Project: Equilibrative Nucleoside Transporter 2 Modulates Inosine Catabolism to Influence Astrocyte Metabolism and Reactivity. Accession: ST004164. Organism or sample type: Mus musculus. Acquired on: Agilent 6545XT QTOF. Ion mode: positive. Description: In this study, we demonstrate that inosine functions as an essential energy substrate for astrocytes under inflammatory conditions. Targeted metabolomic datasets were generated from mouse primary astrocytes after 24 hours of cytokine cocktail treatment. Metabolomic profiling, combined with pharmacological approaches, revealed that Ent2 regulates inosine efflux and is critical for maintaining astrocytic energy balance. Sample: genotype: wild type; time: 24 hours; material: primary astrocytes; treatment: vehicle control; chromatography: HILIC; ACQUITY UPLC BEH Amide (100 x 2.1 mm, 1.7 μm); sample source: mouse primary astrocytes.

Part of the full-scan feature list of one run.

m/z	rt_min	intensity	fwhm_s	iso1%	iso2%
386.155	1.26	4.1e3	4	22	9
268.981	1.26	3.8e3	4	-	-
114.967	1.26	3.8e3	6	-	-
108.080	1.26	3.1e3	4	-	-
152.107	1.26	1.7e3	4	-	-
192.159	1.27	3.6e4	5	7	-
58.065	1.27	1.1e4	5	-	-
101.070	1.27	1.9e3	4	-	-
70.029	1.27	1.8e3	4	-	-
81.070	1.27	1.5e3	6	-	-
119.086	1.28	1.8e3	3	-	-
100.075	1.28	1.7e3	5	-	-
138.091	1.29	2.6e4	2	7	-
111.091	1.29	1.4e4	2	5	-
130.085	1.29	4.0e3	2	-	-
196.168	1.29	2.9e3	2	-	-
247.019	1.29	2.3e3	2	-	-
244.263	1.29	2.2e3	2	-	-
96.068	1.29	1.7e3	3	-	-
281.160	1.29	1.6e3	2	-	-
312.978	1.30	1.1e6	2	12	15
344.020	1.30	4.8e5	2	11	-
227.176	1.30	1.6e5	2	8	-
239.149	1.30	1.3e5	2	5	-
346.034	1.30	1.2e5	2	8	5
366.001	1.30	1.1e5	2	8	-
195.123	1.30	8.2e4	2	5	-
283.175	1.30	6.2e4	2	7	-
123.055	1.30	4.1e4	2	4	-
344.227	1.30	3.9e4	2	10	-
388.254	1.30	3.7e4	2	11	-
89.060	1.30	3.5e4	2	3	4
257.971	1.30	3.0e4	2	8	8
368.014	1.30	2.8e4	2	7	7
432.279	1.30	2.6e4	2	10	-
187.053	1.30	2.3e4	2	-	-
327.200	1.30	1.8e4	2	10	-
133.086	1.30	1.7e4	2	-	-
217.104	1.30	1.7e4	2	6	-
476.306	1.30	1.6e4	2	14	-
300.201	1.30	1.6e4	2	-	-
261.130	1.30	1.2e4	2	-	-
520.331	1.30	1.1e4	2	19	-
367.132	1.30	1.0e4	2	15	-
564.357	1.30	9.5e3	2	-	-
83.060	1.30	9.1e3	2	-	-
286.997	1.30	8.8e3	2	9	9
316.987	1.30	8.7e3	2	-	-
502.292	1.30	8.0e3	2	18	-
315.976	1.30	7.8e3	2	-	-
202.179	1.30	7.5e3	2	-	-
608.383	1.30	7.0e3	2	-	-
696.435	1.30	6.6e3	2	29	-
97.076	1.30	6.4e3	2	-	-
400.341	1.30	6.3e3	2	-	-
652.410	1.30	6.3e3	2	-	-
177.112	1.30	6.2e3	2	-	-
312.046	1.30	5.8e3	2	-	-
404.086	1.30	5.6e3	2	16	-
740.461	1.30	5.2e3	2	-	-
114.091	1.30	5.0e3	2	-	-
305.156	1.30	4.7e3	2	-	-
213.032	1.30	4.6e3	2	-	-
134.082	1.30	4.5e3	2	-	-
459.118	1.30	4.3e3	2	25	-
784.487	1.30	4.2e3	2	-	-
371.226	1.30	4.1e3	2	-	-
112.051	1.30	4.0e3	2	-	-
59.060	1.30	4.0e3	3	-	-
828.513	1.30	3.5e3	2	-	-
467.300	1.30	3.5e3	2	41	-
80.050	1.30	3.3e3	2	-	-
489.313	1.30	3.3e3	3	40	-
445.286	1.30	3.3e3	2	46	-
393.150	1.30	3.1e3	2	-	-
300.277	1.30	3.0e3	2	32	-
383.987	1.30	3.0e3	2	-	-
423.274	1.30	3.0e3	2	33	-
143.081	1.30	2.9e3	2	-	-
249.157	1.30	2.7e3	2	-	-
147.988	1.30	2.7e3	2	-	-
511.326	1.30	2.7e3	2	52	-
461.133	1.30	2.6e3	2	-	-
533.339	1.30	2.5e3	3	40	-
209.164	1.30	2.5e3	1	-	-
139.123	1.30	2.4e3	3	-	-
285.227	1.30	2.1e3	1	-	-
99.055	1.30	2.1e3	3	-	-
289.012	1.30	2.0e3	2	-	-
560.325	1.30	1.9e3	2	-	-
226.928	1.30	1.8e3	2	-	-
555.351	1.30	1.7e3	2	-	-
159.082	1.30	1.6e3	2	-	-
604.351	1.30	1.6e3	2	-	-
297.101	1.30	1.6e3	2	-	-
115.056	1.30	1.5e3	2	-	-
125.071	1.31	4.1e4	2	-	-
402.071	1.31	1.6e4	2	13	-
157.097	1.31	1.4e4	2	-	-
381.974	1.31	9.0e3	2	-	-
151.096	1.31	8.7e3	2	-	-
173.078	1.31	6.1e3	2	-	-
82.065	1.31	3.4e3	2	-	-
108.044	1.31	3.1e3	2	-	-
126.070	1.31	3.0e3	2	-	-
283.949	1.31	2.3e3	2	-	-
298.097	1.31	3.4e5	2	9	2
136.062	1.31	6.6e4	2	4	-
82.052	1.31	3.4e3	4	-	-
119.035	1.31	2.4e3	2	-	-
259.950	1.31	2.2e3	2	-	-
229.009	1.32	1.6e4	4	6	6
111.055	1.32	1.4e4	5	-	-
614.384	1.32	1.2e4	2	55	-
592.371	1.32	1.1e4	2	53	-
636.397	1.32	1.1e4	2	54	-
658.409	1.32	1.0e4	2	62	-
570.357	1.32	9.6e3	2	43	-
680.422	1.32	8.5e3	2	64	-
548.344	1.32	8.1e3	2	48	-
702.435	1.32	7.1e3	2	63	-
724.448	1.32	5.4e3	2	69	-
526.331	1.32	5.2e3	3	40	-
504.318	1.32	3.9e3	2	39	-
746.461	1.32	3.7e3	2	65	-
130.159	1.32	2.3e3	4	-	-
768.474	1.32	2.3e3	2	79	-
518.327	1.32	2.0e3	2	64	-
110.071	1.32	1.9e3	10	-	-
482.305	1.32	1.9e3	2	49	-
503.653	1.32	1.7e3	3	95	-
488.978	1.32	1.6e3	3	-	-
460.292	1.32	1.6e3	2	-	-
453.342	1.33	2.8e3	2	30	-
200.139	1.36	1.7e3	4	-	-
175.053	1.37	2.2e3	4	-	-
226.180	1.38	7.9e3	3	-	-
266.171	1.38	3.0e3	3	-	-
174.075	1.39	2.5e3	6	-	-
255.181	1.43	7.3e4	4	8	1
386.084	1.43	3.0e4	5	11	5
181.108	1.43	6.2e3	6	11	-
155.117	1.43	2.2e3	6	-	-
257.971	1.46	2.7e3	5	-	-
346.034	1.46	1.0e4	5	11	9
167.093	1.47	1.1e5	7	5	-
314.992	1.47	1.1e4	5	11	10
139.097	1.47	4.0e3	7	-	-
368.015	1.48	4.0e3	5	14	14
122.071	1.48	1.8e3	5	-	-
81.045	1.49	5.5e3	7	-	-
283.949	1.50	2.1e3	6	-	-
284.994	1.51	2.5e3	8	-	-
132.012	1.52	2.6e4	7	4	3
213.032	1.55	1.8e3	8	-	-
150.055	1.58	2.5e3	12	-	-
125.071	1.61	7.3e3	10	-	-
143.081	1.61	1.1e4	9	7	-
108.044	1.63	1.6e3	9	-	-
144.927	1.65	1.8e3	22	-	-
94.040	1.66	1.9e3	9	-	-
136.063	1.69	1.0e6	9	4	-
109.051	1.69	4.4e3	9	-	-
92.024	1.69	3.0e3	8	-	-
119.035	1.70	3.1e4	8	4	-
128.953	1.70	2.6e3	32	-	-
260.185	1.70	1.9e3	12	15	-
103.955	1.73	1.6e3	16	-	-
99.081	1.77	3.2e3	11	-	-
138.066	1.77	2.2e3	34	-	-
98.975	1.78	1.6e3	40	-	-
116.106	1.79	6.3e3	11	7	-
58.065	1.79	2.4e3	12	-	-
268.103	1.81	1.6e4	12	9	-
226.082	1.81	3.6e3	9	11	-
89.108	1.82	3.3e3	26	-	-
114.067	1.83	4.4e5	10	3	-
215.223	1.83	2.0e4	4	8	-
203.223	1.83	1.3e4	4	9	-
84.081	1.83	1.3e4	26	4	-
146.165	1.83	1.3e4	27	7	-
129.138	1.83	9.2e3	26	7	-
158.165	1.83	7.5e3	26	-	-
227.223	1.83	6.1e3	27	16	-
112.112	1.83	3.2e3	26	8	-
141.138	1.83	2.2e3	20	-	-
72.081	1.84	3.5e3	27	10	-
127.122	1.84	2.1e3	23	-	-
98.096	1.84	1.8e3	28	-	-
159.028	1.85	3.2e3	4	-	-
121.040	1.86	1.1e4	10	7	-
139.050	1.86	1.6e3	7	-	-
112.051	1.86	6.7e3	9	-	-
118.086	1.86	2.6e3	36	-	-
224.128	1.87	3.4e3	36	-	-
137.046	1.88	1.9e5	3	3	-
110.035	1.88	2.0e3	3	-	-
127.073	1.88	1.6e3	3	-	-
154.042	1.89	1.4e4	2	7	24
246.170	1.89	2.2e3	5	-	-
